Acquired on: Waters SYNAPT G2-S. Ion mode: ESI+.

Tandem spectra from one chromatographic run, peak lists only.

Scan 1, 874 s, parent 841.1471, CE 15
718.882 999
129.101 908
84.081 795
830.377 794
717.427 741
730.413 677
713.681 667
839.334 643
836.757 635
143.101 628
474.028 620
824.494 577
86.096 571
809.314 564
824.992 547
120.080 533
710.065 521
825.177 514
748.736 487
574.865 482
817.808 469
774.774 467
827.491 459
786.499 458
804.430 454
320.224 441
822.954 422
774.844 419

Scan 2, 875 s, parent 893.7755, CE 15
129.102 999
824.993 983
889.995 922
717.424 916
891.956 912
893.778 863
824.489 841
720.880 824
882.508 736
868.683 732
717.930 714
120.081 659
342.127 643
890.391 633
84.080 564
890.413 553
870.716 546
86.096 544
890.540 535
631.900 534
891.522 517
891.591 505
837.360 502
699.390 485
878.051 471
882.930 468
887.003 436
892.210 434

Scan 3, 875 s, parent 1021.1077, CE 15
997.387 999
1009.247 702
1009.167 639
1013.281 618
129.102 616
1018.654 601
950.306 570
1021.098 550
986.776 534
1010.047 501
959.480 492
824.992 488
1002.787 469
1007.972 469
1018.633 455
961.829 453
996.633 451
1012.917 441
832.737 426
1019.232 421
1019.530 414
1004.443 408
824.485 407

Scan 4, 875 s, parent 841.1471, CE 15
129.101 999
838.319 943
717.932 663
84.080 660
824.485 554
831.139 544
834.704 475
86.096 462
815.986 442
773.964 430
829.365 402
120.081 375
828.301 366
829.472 361
774.465 356
837.213 353
693.389 346
839.326 345
833.692 344
342.126 336
750.909 334
575.363 311
839.378 310
829.127 305
717.436 301
825.097 300
717.421 298
693.716 294

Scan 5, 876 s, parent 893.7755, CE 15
717.427 999
893.783 998
824.996 877
891.967 733
129.101 651
824.490 607
891.714 568
890.900 533
84.080 490
868.647 488
870.894 485
876.675 465
631.403 457
342.128 442
891.641 441
882.404 436
890.519 432
889.976 425
717.931 418
699.393 401
838.460 385
882.082 385
892.102 384
891.009 382
825.489 367
660.888 361
878.193 346

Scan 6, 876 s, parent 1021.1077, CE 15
983.219 999
1004.289 585
1019.547 577
1016.723 573
1004.682 566
718.432 559
1019.522 553
992.573 551
890.015 511
1009.408 500
953.354 498
983.873 437
717.427 437
949.278 424
1019.038 423
1019.166 398
1018.738 378

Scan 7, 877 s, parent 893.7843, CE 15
129.102 999
854.139 954
824.493 946
875.483 890
891.585 884
717.425 794
824.995 786
826.124 718
783.323 688
882.027 649
883.762 639
212.946 620
88.871 578
773.822 570
861.545 557
890.714 485
793.685 481
788.693 473
120.080 439
841.751 438
861.480 435
86.096 434
84.080 427
774.470 424
880.729 416
839.076 403
833.688 400
844.726 400

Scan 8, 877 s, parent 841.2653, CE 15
839.453 999
129.102 969
824.989 829
837.118 803
717.930 742
699.387 735
717.423 696
824.493 670
120.079 557
693.719 465
833.046 459
84.044 436
665.705 401
816.942 383
832.331 376
631.412 366
773.971 364
718.429 360
342.129 351
84.081 350
70.065 342
699.733 337
699.055 333
833.565 333
816.833 325
825.006 313
829.313 313
813.627 310

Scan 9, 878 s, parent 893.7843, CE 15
824.491 999
893.773 971
824.996 791
886.553 777
717.424 609
888.605 561
891.740 539
882.765 509
889.606 483
86.097 448
877.095 438
84.082 397
869.930 390
120.080 390
129.102 387
118.012 368
880.962 367
883.024 367
869.579 355
892.273 344
845.038 340
718.445 333
885.161 326
871.362 323
888.823 318
891.527 313
773.969 306
856.642 306

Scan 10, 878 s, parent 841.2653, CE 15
717.429 999
822.217 958
839.495 946
129.102 934
841.267 906
84.081 706
839.377 655
86.097 653
717.932 641
836.056 636
821.784 609
120.081 598
824.998 506
824.489 495
342.127 467
835.885 455
839.313 440
838.434 432
835.666 403
814.610 398
838.952 398
832.688 382
699.059 374
795.045 374
699.722 373
839.250 373
104.053 366
838.987 359

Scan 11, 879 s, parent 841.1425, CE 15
129.102 999
84.081 711
834.659 680
611.798 633
120.080 521
550.332 480
717.926 470
839.320 457
839.066 440
838.077 437
830.957 415
832.861 405
830.383 393
808.473 373
822.479 370
824.990 357
717.435 357
825.658 354
837.361 348
839.377 343
841.150 341
699.051 320
575.367 318
839.332 310
835.967 309
774.479 308
574.864 293
837.522 288

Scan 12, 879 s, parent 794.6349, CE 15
772.871 999
86.096 779
84.081 722
187.144 643
342.127 638
717.429 586
407.061 572
129.101 548
268.330 530
717.931 530
120.081 500
765.465 493
790.885 480
215.137 455
754.853 438
772.661 429
631.400 425
761.669 380
773.970 379
699.398 376
693.716 367
718.431 358
788.762 346
741.268 345
660.880 343
770.282 337
70.065 330
737.131 328

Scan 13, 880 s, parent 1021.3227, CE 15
1021.310 999
1019.360 423
991.356 414
958.138 408
1018.291 395
1019.156 392
852.765 388
994.275 378
1000.200 355
1014.727 349
1019.574 348
783.142 336
1017.560 333
1019.755 327
998.595 301
1008.820 286
889.945 286
717.926 273
991.966 271
1004.285 265
1004.943 262
968.680 257

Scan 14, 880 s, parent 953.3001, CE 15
953.295 999
824.997 394
824.492 362
129.101 299
949.415 271
944.128 271
938.097 259
795.562 249
950.747 248
913.706 246
940.414 246
950.831 238
925.301 234
902.334 232
940.890 229
773.971 228
950.886 228
951.157 225
942.231 225
947.943 221
903.889 217
941.896 217
940.514 216
890.120 213
949.978 207
935.873 205
949.546 201
938.999 195

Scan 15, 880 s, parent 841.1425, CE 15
808.037 999
129.102 987
84.081 761
790.304 648
86.097 630
838.275 604
828.017 519
819.530 508
787.583 500
839.259 493
819.760 490
136.075 482
839.509 448
833.195 446
717.922 440
824.989 423
813.719 420
120.081 417
575.361 417
819.793 412
811.242 406
839.027 406
824.491 401
631.402 369
627.700 367
839.582 364
739.122 360
803.362 356

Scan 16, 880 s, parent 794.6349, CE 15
792.760 999
129.101 797
717.427 755
84.081 753
717.922 587
699.499 584
793.123 536
693.715 524
791.088 503
699.390 501
747.401 473
120.081 465
342.125 449
717.940 446
157.099 425
772.346 396
792.811 394
627.690 380
780.348 379
708.733 371
774.863 369
550.336 367
136.075 362
593.681 327
627.356 325
110.071 323
773.974 313
199.071 308

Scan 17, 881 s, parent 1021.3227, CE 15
1021.315 999
1018.355 389
1018.237 373
824.493 321
1019.563 272
827.220 252
1009.381 249
1018.061 242
1013.115 236
1000.810 230
719.256 198
1000.316 198
1007.010 194
1014.049 191
1007.888 186
971.096 165
1002.766 165
631.403 165
976.876 156
1013.473 156
1007.958 154
1008.289 153
1014.528 153
977.378 152
890.504 151
1003.916 147
1010.848 145
1014.375 141

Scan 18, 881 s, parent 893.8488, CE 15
877.122 999
799.621 868
871.269 717
888.716 662
868.186 657
833.624 636
717.429 615
129.102 552
858.218 525
887.938 496
888.013 493
824.489 491
841.263 489
575.745 454
807.182 421
794.856 412
856.139 381
891.878 379
859.448 373
859.356 355
885.936 349
744.080 331
858.301 330
86.096 313
871.826 311
869.788 310
852.659 303
854.585 295

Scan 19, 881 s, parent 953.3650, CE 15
953.363 999
944.659 568
951.368 370
939.485 358
909.685 357
950.915 329
129.103 329
932.502 314
942.090 314
926.952 311
879.847 298
951.617 291
856.880 288
924.597 285
938.505 269
950.279 267
824.498 263
890.510 260
717.430 259
941.770 250
922.671 240
824.998 239
950.650 234
950.010 230
950.837 229

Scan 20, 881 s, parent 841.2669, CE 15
129.101 999
829.493 870
824.491 771
839.312 712
822.379 700
810.364 659
718.438 637
699.060 606
773.973 546
717.433 540
837.667 534
830.372 523
824.993 506
839.376 506
813.168 494
839.199 481
828.656 471
830.308 468
86.097 464
838.769 412
811.031 410
762.155 408
826.147 401
829.981 393
755.777 391
822.458 389
631.409 387
661.392 376

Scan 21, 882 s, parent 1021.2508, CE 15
1004.553 999
972.104 642
1008.818 621
1015.703 611
1015.224 536
1016.631 519
1018.519 490
1019.396 405
1015.869 396
982.137 360
1009.243 351
1018.054 342
815.256 320
1013.215 320
975.283 304
1017.754 289
981.294 284
129.101 283
1017.061 281
940.406 277
1007.814 267
750.840 251
1009.174 251
1001.204 243
717.432 243
993.868 236
978.426 233
1003.568 227

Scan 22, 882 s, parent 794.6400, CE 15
129.102 999
699.058 913
743.171 871
717.928 834
120.080 813
84.082 779
550.008 777
769.001 758
770.035 702
699.394 638
717.427 563
779.811 556
84.043 552
722.778 550
786.677 550
146.064 538
129.067 525
762.000 522
725.375 510
750.025 489
754.685 464
181.060 463
525.326 436
253.133 434
687.721 434
748.414 428
767.919 428
763.230 409

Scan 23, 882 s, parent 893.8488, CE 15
717.426 999
891.907 812
877.863 778
890.707 765
129.102 721
712.017 628
892.088 612
890.192 599
875.990 593
882.384 573
890.507 572
875.143 570
890.177 544
891.695 542
872.795 505
837.706 503
120.081 470
881.218 468
875.509 465
880.515 439
859.877 429
824.497 398
86.096 398
872.308 396
878.611 394
882.736 380
877.434 376
869.170 365

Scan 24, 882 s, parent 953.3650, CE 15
941.038 999
824.485 687
950.288 662
942.611 643
940.139 616
953.359 591
845.807 552
942.230 521
944.327 521
911.451 454
941.688 452
900.270 415
940.629 388
950.754 385
943.622 381
950.063 351
926.719 348
950.784 337
941.883 334
930.307 326
951.169 317
942.762 313
809.793 308
951.639 307
948.701 297
631.409 279
941.708 278

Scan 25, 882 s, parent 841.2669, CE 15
827.458 999
823.550 951
833.970 915
841.261 881
129.102 838
839.560 783
717.433 758
717.931 695
742.016 663
824.989 629
820.076 605
828.471 548
84.081 479
759.261 466
837.660 456
827.115 445
838.205 436
718.426 423
834.619 413
822.267 406
743.961 393
751.659 383
699.046 377
752.437 375
320.094 351
631.396 351
772.186 340
802.928 327

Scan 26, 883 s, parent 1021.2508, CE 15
1010.355 999
1012.332 909
1008.823 677
1016.117 659
1009.390 607
824.481 590
1001.114 576
1019.166 558
1013.902 524
84.080 488
1005.657 484
948.299 477
965.694 473
1015.028 466
739.449 466
1018.883 455
1015.301 448
717.935 444
1015.565 439
988.440 437
1013.604 435
994.081 430
787.433 423
1016.945 421
890.522 375
1021.241 368
1016.297 365
1019.135 365

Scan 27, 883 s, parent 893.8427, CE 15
841.809 999
755.703 837
846.104 780
893.836 647
807.272 528
835.675 514
884.105 500
831.184 474
882.786 471
850.523 461
717.427 440
888.268 427
787.561 400
883.277 397
866.132 395
794.862 377
822.950 360
840.744 332
761.624 330
885.198 322
883.342 317
888.195 314
821.609 313
892.084 299
642.838 298
841.791 297
874.708 295
843.295 290

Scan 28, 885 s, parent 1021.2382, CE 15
1019.211 999
1019.319 790
824.492 647
759.637 615
631.403 563
1007.946 559
717.937 514
683.623 455
976.266 380
455.209 369
922.923 347
120.083 320
945.887 295
890.511 291
900.775 287
908.406 287
859.808 283
474.311 280
774.974 272
726.350 265
129.102 261
208.142 261
825.504 257
861.048 257
749.028 253
998.049 251
534.773 250
570.318 246

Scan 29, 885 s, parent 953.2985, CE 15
932.395 999
783.636 669
938.773 396
949.222 358
937.588 344
342.127 323
833.272 305
817.452 289
927.834 289
768.409 277
129.102 267
948.418 257
506.222 250
743.608 243
825.006 241
825.498 241
866.462 241
823.107 231
769.888 213
852.759 211
645.590 199
717.428 191
824.978 189
586.985 188
867.230 186
120.081 181
762.003 179
780.858 176

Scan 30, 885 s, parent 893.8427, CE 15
888.431 999
855.479 724
829.931 595
867.124 573
881.946 456
775.295 417
750.499 396
824.993 349
749.552 312
884.359 295
825.491 289
893.847 284
625.373 275
767.953 263
828.169 254
675.945 234
828.456 231
574.869 199
681.844 195
871.872 195
892.296 193
793.823 192
636.706 190
704.600 183
832.503 177
880.327 172
478.279 170
693.375 169

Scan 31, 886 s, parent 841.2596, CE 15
663.522 999
129.101 989
772.912 818
574.869 761
84.081 719
699.055 704
824.494 704
825.155 688
717.426 668
632.701 647
86.096 642
227.773 621
816.965 579
699.385 564
773.966 553
627.687 539
722.055 528
796.939 518
837.980 481
754.706 466
802.414 461
531.808 456
762.538 435
835.209 435
710.662 430
824.985 426
782.628 424
240.135 419

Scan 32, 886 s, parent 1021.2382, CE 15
1003.751 999
867.422 715
1018.562 573
700.118 408
372.794 275
774.479 234
985.930 228
427.219 219
84.081 213
828.436 213
130.104 207
932.988 204
739.390 201
788.158 198
1000.419 198
519.260 195
697.871 192
631.897 189
966.199 189
890.515 183
299.136 177
419.041 177
781.262 177
390.194 174
824.988 174
631.403 165
789.265 160
907.599 155

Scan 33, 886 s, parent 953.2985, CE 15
940.241 999
853.276 571
185.128 539
933.722 467
717.428 464
123.059 457
556.768 425
779.818 364
824.499 353
416.752 332
810.053 310
146.065 300
600.193 291
824.989 289
84.082 271
797.232 271
717.927 268
866.646 268
946.920 268
745.363 257
129.101 246
327.234 246
572.805 239
694.307 239
944.181 235
85.083 232
181.059 232
801.957 232

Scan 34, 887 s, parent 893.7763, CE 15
762.179 999
850.733 908
850.526 793
834.761 738
872.827 722
845.395 718
891.092 704
882.319 592
776.970 590
818.703 532
886.297 479
871.672 456
891.125 453
782.779 452
796.439 395
863.254 383
733.772 354
881.959 350
882.139 343
807.324 341
841.252 337
851.138 329
891.851 327
858.976 287
856.253 260
853.135 258
856.682 258
889.338 222

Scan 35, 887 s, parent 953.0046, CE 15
947.975 999
940.084 554
877.823 521
873.719 466
890.148 445
917.463 374
951.452 340
925.581 339
342.126 324
747.592 318
865.784 312
547.342 310
940.160 300
940.601 300
867.329 298
931.851 274
699.401 268
516.314 265
631.909 262
387.023 259
643.034 259
946.035 259
760.694 256
805.891 250
939.353 250
751.515 248
842.127 248
900.212 248

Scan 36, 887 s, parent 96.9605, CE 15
95.834 999

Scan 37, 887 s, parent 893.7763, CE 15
172.073 999
699.057 974
824.494 898
792.949 871
818.898 737
667.312 730
825.506 714
848.969 664
831.443 657
843.633 657
658.364 644
631.417 610
120.082 543
524.542 536
468.226 529
737.082 529
717.661 523
651.390 516
866.640 516
506.196 503
881.512 483
825.492 479
873.799 476
614.368 469
717.934 463
752.378 463
611.252 456
756.057 449

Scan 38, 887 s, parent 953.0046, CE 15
914.830 999
921.655 478
941.729 407
890.513 404
699.396 370
933.428 360
824.489 340
871.187 336
887.802 333
550.326 326
536.986 320
919.335 320
867.463 310
694.261 306
825.495 306
880.123 296
631.908 286
620.748 272
546.492 269
638.271 232
941.541 232
717.927 229
857.386 222
421.288 219
825.002 210
610.822 209
882.964 198
86.097 195

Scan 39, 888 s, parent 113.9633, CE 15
91.419 999

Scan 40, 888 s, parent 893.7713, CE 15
847.442 999
765.196 988
785.381 901
818.911 817
888.683 744
870.867 711
893.782 672
891.508 656
820.983 608
851.585 566
879.523 533
886.339 531
868.119 468
881.001 439
869.431 430
809.258 382
889.794 360
752.019 354
892.020 334
831.457 327
831.959 325
871.214 325
854.039 310
856.449 307
839.687 275
821.237 264
649.843 255
142.877 250

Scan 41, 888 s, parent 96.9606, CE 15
92.630 999

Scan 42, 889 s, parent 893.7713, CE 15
892.079 999
129.102 837
825.500 822
611.035 733
574.867 679
810.438 532
643.346 502
717.435 433
825.005 404
120.078 399
884.504 379
471.234 374
86.097 359
868.906 350
710.829 344
819.201 320
579.273 310
770.904 305
870.364 305
485.300 295
631.412 295
708.941 295
876.974 285
688.039 261
754.715 261
801.750 256
699.384 251
502.818 246

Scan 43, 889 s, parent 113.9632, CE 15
113.082 999

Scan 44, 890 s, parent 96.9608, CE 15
63.945 999
52.982 590
84.869 523
71.940 472
76.958 443

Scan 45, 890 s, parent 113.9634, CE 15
88.170 999
63.233 735
88.484 570
103.726 380
107.059 116

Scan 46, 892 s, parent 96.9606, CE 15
64.524 999
55.144 963
91.846 927
92.753 807
52.471 677
59.239 677
69.022 606
90.389 606
60.577 535
78.363 535
65.934 500
71.741 500

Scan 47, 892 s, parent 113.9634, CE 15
65.279 999

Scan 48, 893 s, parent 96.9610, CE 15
64.151 999
79.261 470
57.842 400
72.591 351
63.267 329
78.244 259
82.230 259
80.864 235
51.704 223
68.576 223
69.622 188
65.050 176
87.169 176

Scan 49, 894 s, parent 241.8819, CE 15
160.050 999
158.975 527
165.110 458
96.961 402
71.953 375
172.862 375
182.886 347
141.873 319
167.843 278
155.872 250
155.864 236
202.838 236
158.964 232
158.892 222
184.860 222
160.902 208
200.856 208
170.073 194

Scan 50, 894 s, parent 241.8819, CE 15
190.120 999
142.870 955
157.886 955
160.949 932
199.097 910
122.086 733
181.064 644
158.067 599
145.911 577
161.079 555
184.883 555
201.857 555
132.901 533
141.883 488
155.860 444
210.100 442
156.890 440
95.062 422
186.070 422
194.085 422
158.880 377
112.897 355
118.041 355
121.075 355
157.874 333

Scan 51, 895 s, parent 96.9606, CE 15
58.790 999
56.145 886
52.740 829
84.121 697
61.781 415
54.897 339
90.621 339
81.931 283
91.755 283
